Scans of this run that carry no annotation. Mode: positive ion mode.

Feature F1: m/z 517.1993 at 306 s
70.0294	53
127.0607	21
129.0777	34
130.9762	23
136.0485	29
171.0551	21
184.0526	55
213.0345	34
333.0621	27
517.1987	999

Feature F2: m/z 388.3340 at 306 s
130.9750	84
255.2173	354
256.2199	55
269.2329	999
270.2362	212

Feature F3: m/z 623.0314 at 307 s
331.9435	137
393.9632	249
413.9697	153
415.9657	148
455.9823	200
475.9898	222
477.9854	381
540.0031	999
558.0156	305
623.0316	794

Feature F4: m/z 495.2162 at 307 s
105.0039	756
106.0074	102
129.0755	57
211.0599	221
373.1741	71
439.1493	167
440.1508	44
478.2108	101
493.3109	146
495.2150	999

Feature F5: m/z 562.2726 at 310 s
86.0280	63
86.0641	55
120.0534	114
129.0773	158
148.9886	79
171.0537	100
283.2505	999
284.2512	182
489.2086	77
559.3188	79

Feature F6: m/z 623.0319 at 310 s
331.9429	129
393.9628	236
413.9704	153
415.9659	140
455.9816	193
475.9885	217
477.9844	380
540.0036	999
558.0150	333
623.0315	848

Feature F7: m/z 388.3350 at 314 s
70.0301	44
88.0434	60
114.0628	72
132.0756	714
133.0783	66
150.0871	57
283.2495	999
284.2528	215
388.3328	95

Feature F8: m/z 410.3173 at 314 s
99.0123	50
120.0528	50
129.0738	95
130.9742	50
132.0759	999
133.0788	88
143.0941	64
211.1239	57
295.2493	133
410.3165	788

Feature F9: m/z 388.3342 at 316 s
70.0311	53
114.0625	147
130.9749	42
132.0758	778
133.0789	60
150.0876	66
225.0256	50
283.2499	999
284.2531	255
388.3348	133

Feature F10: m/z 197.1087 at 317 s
70.0304	520
72.0464	196
98.0290	603
98.9445	75
100.0439	78
124.0851	379
141.1120	194
154.0501	999
169.1114	209
197.1091	289

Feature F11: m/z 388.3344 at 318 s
114.0632	121
132.0754	697
150.0868	94
207.0120	91
223.0469	198
225.0250	463
283.2495	999
284.2520	185
299.0502	192
388.3355	87

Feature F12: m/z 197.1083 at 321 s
70.0299	279
98.0297	549
100.0452	69
124.0847	398
134.9716	92
141.1125	122
153.0416	93
154.0496	999
169.1116	196
197.1070	278

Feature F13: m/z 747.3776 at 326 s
195.0653	44
211.0585	42
263.1221	27
353.1533	30
372.1602	23
537.3047	23
568.2867	34
691.3293	24
730.3638	52
747.3762	999

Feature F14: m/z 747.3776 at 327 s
187.0867	37
263.1166	47
360.1829	51
397.2090	35
518.2919	37
537.3021	39
568.2734	45
730.3726	35
745.4646	34
747.3772	999

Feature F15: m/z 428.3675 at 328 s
309.2662	999
310.2710	245
311.2729	44
428.3661	40

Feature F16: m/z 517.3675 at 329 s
70.0298	50
130.9745	28
283.2485	55
297.2695	57
438.3491	34
515.3658	54
517.3672	999

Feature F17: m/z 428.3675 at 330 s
309.2672	999
310.2702	241
428.3627	64

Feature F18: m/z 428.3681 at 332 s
309.2674	999
310.2708	242
311.2802	47
428.3651	41

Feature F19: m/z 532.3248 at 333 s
120.0549	116
217.1184	101
263.1260	157
311.2840	999
312.2856	166
408.3397	99
529.3683	126
530.3512	145
530.4082	100
532.3206	173

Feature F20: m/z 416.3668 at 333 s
283.2491	100
297.2657	999
298.2694	229
416.3673	60

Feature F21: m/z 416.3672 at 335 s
283.2504	703
284.2528	175
297.2660	999
298.2691	254
416.3664	76

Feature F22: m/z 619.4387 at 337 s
331.9424	124
393.9630	186
413.9705	138
415.9659	128
455.9825	193
475.9890	186
477.9845	312
540.0035	999
558.0147	317
619.4384	167

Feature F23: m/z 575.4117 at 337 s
70.0293	27
132.0744	54
150.0855	27
183.1277	26
212.0408	91
230.0517	160
251.1338	38
311.2844	50
519.2542	27
575.4119	999

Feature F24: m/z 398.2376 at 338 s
70.0299	42
86.0637	36
120.0572	47
129.0741	35
283.2544	160
309.1930	37
396.1591	83
396.2185	73
398.2375	999

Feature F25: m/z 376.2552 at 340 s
86.0274	221
117.0412	284
119.0579	490
120.0605	77
131.0586	187
145.0761	999
146.0801	217
159.0933	478
160.0961	104
185.1115	97

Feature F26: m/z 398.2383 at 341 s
70.0298	17
127.0562	13
171.0448	13
224.1304	13
283.2525	30
396.2242	13
398.2373	999

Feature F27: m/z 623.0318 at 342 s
331.9426	122
393.9636	219
413.9696	155
415.9655	133
455.9833	182
475.9885	229
477.9846	379
540.0039	999
558.0151	318
623.0325	846

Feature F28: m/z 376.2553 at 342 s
86.0270	178
117.0418	346
119.0577	812
120.0612	74
131.0588	188
145.0766	999
146.0800	173
159.0938	499
160.0968	75
185.1111	68

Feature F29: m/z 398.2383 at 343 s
283.2495	48
297.2646	16
398.2375	999

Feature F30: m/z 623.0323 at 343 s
331.9445	117
393.9644	222
413.9696	143
415.9649	117
455.9834	197
475.9891	237
477.9850	386
540.0040	999
558.0148	310
623.0316	851

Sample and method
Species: Propionibacterium sp.
MS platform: impact HD
Medium: TSB
Material: culture extract of skin isolate
Setting: human skin isolate
Extract: SPE HLB, 100% MeOH elution
Title: Human Skin Microbiome Isolates
Tags: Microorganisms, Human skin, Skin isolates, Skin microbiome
